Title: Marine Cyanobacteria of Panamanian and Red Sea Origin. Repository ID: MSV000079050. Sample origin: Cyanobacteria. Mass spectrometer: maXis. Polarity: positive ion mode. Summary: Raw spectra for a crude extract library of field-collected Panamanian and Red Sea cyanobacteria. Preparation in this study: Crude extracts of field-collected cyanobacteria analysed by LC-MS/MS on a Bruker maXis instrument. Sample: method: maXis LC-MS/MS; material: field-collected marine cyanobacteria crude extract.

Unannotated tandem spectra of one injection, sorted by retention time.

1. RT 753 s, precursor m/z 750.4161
mass/charge	Abundance
693.345	42
694.354	27
695.348	41
709.379	999
710.382	453
711.379	516
712.380	171
713.390	63
748.546	30
748.647	27

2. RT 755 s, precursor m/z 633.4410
mass/charge	Abundance
409.183	128
465.289	110
521.313	300
522.329	79
523.327	109
531.357	87
613.472	70
631.438	149
631.551	112
633.434	999

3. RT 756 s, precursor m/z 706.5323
mass/charge	Abundance
306.135	308
334.132	169
370.149	166
418.259	150
482.277	307
483.277	153
594.396	372
595.401	286
704.516	162
706.527	999

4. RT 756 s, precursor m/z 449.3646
mass/charge	Abundance
122.126	92
149.021	231
377.189	102
447.218	67
447.266	54
447.396	105
449.362	999

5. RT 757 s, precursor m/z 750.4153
mass/charge	Abundance
653.315	13
693.348	51
694.350	25
695.345	23
709.380	999
710.383	477
711.380	480
712.381	216
713.383	36
750.404	15

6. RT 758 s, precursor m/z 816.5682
mass/charge	Abundance
259.095	150
277.106	165
287.094	142
305.102	247
323.111	373
644.412	122
756.541	156
759.502	278
814.544	212
816.556	999

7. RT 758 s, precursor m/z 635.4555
mass/charge	Abundance
108.084	38
411.195	64
521.307	94
522.307	41
523.323	165
524.327	102
632.455	36
633.433	528
633.606	47
635.447	999

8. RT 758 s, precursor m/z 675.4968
mass/charge	Abundance
146.118	676
264.268	283
421.270	120
449.210	109
563.355	88
588.459	201
656.630	165
672.487	90
673.461	232
675.491	999

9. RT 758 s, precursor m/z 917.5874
mass/charge	Abundance
400.165	187
552.269	257
579.262	229
639.276	324
885.549	185
913.584	494
914.592	959
915.604	999
915.731	187
917.578	837

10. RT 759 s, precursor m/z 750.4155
mass/charge	Abundance
693.351	39
694.355	16
695.351	23
696.352	15
709.382	999
710.384	483
711.381	506
712.383	170
713.385	38
748.531	14

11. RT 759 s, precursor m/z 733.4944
mass/charge	Abundance
207.102	51
235.095	71
279.087	144
280.090	46
561.341	63
621.362	63
673.465	80
674.464	47
730.527	77
733.486	999

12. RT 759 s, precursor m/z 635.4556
mass/charge	Abundance
108.081	35
353.235	36
393.177	37
411.204	43
521.307	164
522.317	46
523.324	134
524.322	54
633.434	469
635.449	999

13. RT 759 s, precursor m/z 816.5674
mass/charge	Abundance
259.096	102
281.101	115
305.102	159
323.115	218
362.161	120
756.533	161
757.533	86
759.502	118
814.552	213
816.558	999

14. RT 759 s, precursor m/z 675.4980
mass/charge	Abundance
146.118	680
262.248	144
264.267	238
265.266	125
421.263	142
589.460	177
656.633	284
657.631	183
673.466	291
675.488	999

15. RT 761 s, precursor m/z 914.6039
mass/charge	Abundance
360.184	132
372.184	60
382.167	65
418.193	110
579.258	64
854.580	133
855.578	98
856.590	86
911.638	65
914.595	999

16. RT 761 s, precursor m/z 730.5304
mass/charge	Abundance
207.102	418
235.097	291
251.093	306
279.087	811
297.099	403
561.341	385
621.360	387
673.465	887
674.469	302
730.526	999

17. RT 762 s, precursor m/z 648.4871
mass/charge	Abundance
118.087	233
118.122	556
122.096	999
190.122	346
262.255	295
263.255	233
264.266	336
286.145	406
630.616	397
645.466	349

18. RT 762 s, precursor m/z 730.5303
mass/charge	Abundance
207.103	286
233.081	271
261.073	302
279.086	999
280.090	265
297.096	367
561.337	426
673.466	646
674.463	264
730.522	803

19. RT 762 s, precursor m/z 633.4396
mass/charge	Abundance
102.127	147
108.079	149
251.048	319
377.182	220
409.182	139
521.311	192
531.357	185
533.364	172
631.430	250
633.435	999

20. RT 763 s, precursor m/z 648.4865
mass/charge	Abundance
118.123	213
122.096	891
147.115	216
262.253	512
263.259	200
264.267	246
630.617	464
631.627	192
645.470	245
648.481	999

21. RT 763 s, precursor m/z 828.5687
mass/charge	Abundance
282.150	98
316.152	84
334.167	127
374.164	99
656.411	115
657.408	84
768.539	129
770.542	93
825.539	80
828.560	999

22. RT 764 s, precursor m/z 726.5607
mass/charge	Abundance
233.082	350
264.268	524
279.084	999
353.160	381
465.294	451
616.386	350
618.403	628
708.567	368
723.492	472
724.480	354

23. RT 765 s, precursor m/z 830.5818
mass/charge	Abundance
295.118	141
334.167	219
374.163	95
656.412	105
716.438	108
718.440	122
768.537	167
770.558	97
828.559	920
830.574	999

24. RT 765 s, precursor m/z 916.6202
mass/charge	Abundance
332.186	97
360.184	193
378.194	129
418.184	115
854.577	202
856.589	182
857.580	94
913.611	129
914.597	988
916.611	999

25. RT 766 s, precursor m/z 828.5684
mass/charge	Abundance
295.121	83
306.171	82
334.165	132
374.162	164
656.417	90
658.431	92
768.539	159
769.540	88
770.551	132
828.560	999

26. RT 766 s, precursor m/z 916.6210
mass/charge	Abundance
314.177	146
321.134	117
360.183	95
361.180	91
381.157	73
856.591	130
857.597	78
913.622	84
914.595	465
916.613	999

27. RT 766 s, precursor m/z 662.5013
mass/charge	Abundance
128.108	73
308.186	144
420.308	173
421.304	82
550.371	229
551.376	88
659.453	74
659.493	115
660.433	160
662.499	999

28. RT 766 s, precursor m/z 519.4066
mass/charge	Abundance
237.146	125
298.345	47
506.712	56
516.432	49
517.372	106
519.401	999

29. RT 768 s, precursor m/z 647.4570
mass/charge	Abundance
193.049	44
211.060	63
262.254	166
280.262	34
423.198	63
424.201	46
535.325	281
536.326	104
630.617	72
647.451	999

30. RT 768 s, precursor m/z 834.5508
mass/charge	Abundance
249.111	166
277.108	363
295.119	402
334.162	166
770.557	155
771.556	203
830.580	999
831.577	882
832.583	558
834.543	587

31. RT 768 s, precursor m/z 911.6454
mass/charge	Abundance
342.167	446
354.168	402
360.181	641
372.184	442
378.195	402
400.163	343
415.219	398
572.397	461
857.583	394
911.634	999

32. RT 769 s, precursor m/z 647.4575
mass/charge	Abundance
213.075	14
262.252	90
280.262	14
423.198	73
461.247	19
535.323	270
536.326	81
537.333	17
630.618	40
647.449	999

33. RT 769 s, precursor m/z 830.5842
mass/charge	Abundance
270.151	63
277.106	95
288.158	70
295.119	176
334.164	156
656.409	64
768.537	115
770.552	131
828.556	561
830.572	999

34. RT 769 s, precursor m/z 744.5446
mass/charge	Abundance
122.096	98
308.147	67
520.282	65
630.394	91
632.413	140
633.416	104
709.378	999
742.520	317
742.709	58
744.535	894

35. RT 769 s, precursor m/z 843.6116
mass/charge	Abundance
217.103	355
503.241	335
504.243	273
521.247	328
565.241	999
566.243	421
649.466	215
761.596	310
783.586	586
784.583	229

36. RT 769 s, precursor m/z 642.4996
mass/charge	Abundance
163.075	377
181.049	974
207.063	398
235.060	393
253.069	612
309.134	313
327.144	338
383.205	324
439.269	267
535.325	999

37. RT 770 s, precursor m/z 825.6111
mass/charge	Abundance
306.170	607
328.149	568
334.165	639
352.175	551
656.417	588
658.420	551
716.424	480
768.537	663
769.531	605
770.549	999

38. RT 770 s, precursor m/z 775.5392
mass/charge	Abundance
133.066	79
146.118	132
147.122	77
184.074	105
533.263	82
534.263	113
663.406	216
664.429	87
773.518	326
775.530	999

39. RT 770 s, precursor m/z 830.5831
mass/charge	Abundance
288.161	78
295.118	165
306.171	99
334.165	255
352.175	78
658.427	92
770.552	200
771.554	86
828.561	244
830.575	999

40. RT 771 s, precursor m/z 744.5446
mass/charge	Abundance
205.086	212
251.091	959
252.095	132
575.355	195
630.395	148
632.413	147
687.476	170
709.382	549
742.521	753
744.537	999

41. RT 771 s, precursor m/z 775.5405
mass/charge	Abundance
146.118	279
377.233	82
533.268	101
551.286	117
663.405	236
663.459	80
664.405	84
773.517	141
773.592	139
775.532	999

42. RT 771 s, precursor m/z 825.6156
mass/charge	Abundance
242.155	486
288.158	502
332.150	450
334.167	887
352.173	590
768.538	468
769.540	413
770.553	999
771.557	413
825.606	991

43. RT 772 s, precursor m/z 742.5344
mass/charge	Abundance
205.086	294
233.080	148
251.091	788
269.101	170
575.353	181
630.396	184
632.413	115
635.377	119
687.480	174
742.524	999

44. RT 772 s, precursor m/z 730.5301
mass/charge	Abundance
270.103	152
294.132	519
295.133	127
391.280	257
477.317	490
478.328	129
667.535	124
728.522	121
728.603	109
730.523	999

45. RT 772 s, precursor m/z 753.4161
mass/charge	Abundance
381.151	57
693.347	88
709.381	999
710.384	636
711.380	875
712.384	351
713.394	90
749.510	288
750.516	70
751.521	80

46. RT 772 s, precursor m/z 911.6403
mass/charge	Abundance
146.118	166
314.175	134
415.225	195
416.226	173
477.320	211
572.390	340
573.405	179
747.506	146
908.647	135
911.633	999

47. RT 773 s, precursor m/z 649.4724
mass/charge	Abundance
213.076	422
262.253	482
477.319	139
535.325	169
537.343	121
589.445	144
630.616	235
631.625	125
647.452	631
649.466	999

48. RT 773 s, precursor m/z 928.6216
mass/charge	Abundance
310.184	81
326.177	112
344.186	125
372.183	250
390.191	202
868.590	149
869.601	148
925.649	114
926.653	75
928.614	999

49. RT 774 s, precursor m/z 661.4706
mass/charge	Abundance
201.079	60
269.103	71
271.151	75
381.227	74
477.326	76
549.338	111
658.498	95
658.632	77
659.488	182
661.466	999

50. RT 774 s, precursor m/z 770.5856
mass/charge	Abundance
146.118	999
311.111	244
325.093	236
493.283	249
663.411	429
766.621	254
767.614	249
768.624	407
768.745	281
770.578	921

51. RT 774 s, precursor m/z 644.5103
mass/charge	Abundance
195.063	208
213.078	496
262.252	999
391.285	293
392.286	193
423.195	282
535.324	562
545.376	169
630.621	947
631.620	230

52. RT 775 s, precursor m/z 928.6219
mass/charge	Abundance
326.177	102
344.189	184
354.172	81
372.183	162
373.189	85
390.194	253
756.468	70
868.593	137
869.603	102
928.617	999

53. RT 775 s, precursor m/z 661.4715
mass/charge	Abundance
269.104	249
381.278	69
477.320	70
489.316	160
549.342	123
658.510	85
659.485	127
659.615	84
659.928	76
661.468	999

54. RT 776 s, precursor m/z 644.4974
mass/charge	Abundance
211.061	484
262.254	948
363.181	218
391.286	181
423.199	305
475.301	171
535.327	428
536.333	281
630.622	999
631.624	190

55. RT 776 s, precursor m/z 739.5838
mass/charge	Abundance
205.087	320
251.092	573
269.104	999
290.139	258
308.151	458
381.228	337
572.394	356
630.402	256
632.414	220
684.518	392

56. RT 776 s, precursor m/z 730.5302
mass/charge	Abundance
194.128	202
207.135	226
250.144	403
251.147	133
293.173	609
294.177	182
349.231	166
378.272	135
727.517	154
730.523	999

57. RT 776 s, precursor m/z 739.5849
mass/charge	Abundance
233.081	282
251.090	687
269.102	999
305.171	239
308.150	593
381.226	530
572.388	284
630.393	297
632.420	225
684.514	644

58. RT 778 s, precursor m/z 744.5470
mass/charge	Abundance
233.081	175
251.092	532
269.102	316
308.148	126
572.392	131
575.354	116
684.517	196
687.480	211
742.521	168
744.538	999

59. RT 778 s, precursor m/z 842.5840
mass/charge	Abundance
318.171	80
346.165	227
347.169	72
364.176	101
503.244	290
504.247	167
565.244	363
566.247	145
782.553	155
842.576	999

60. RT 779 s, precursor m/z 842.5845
mass/charge	Abundance
300.160	158
318.171	218
346.167	349
503.245	207
565.246	302
566.248	137
670.430	111
782.555	198
783.560	137
842.578	999
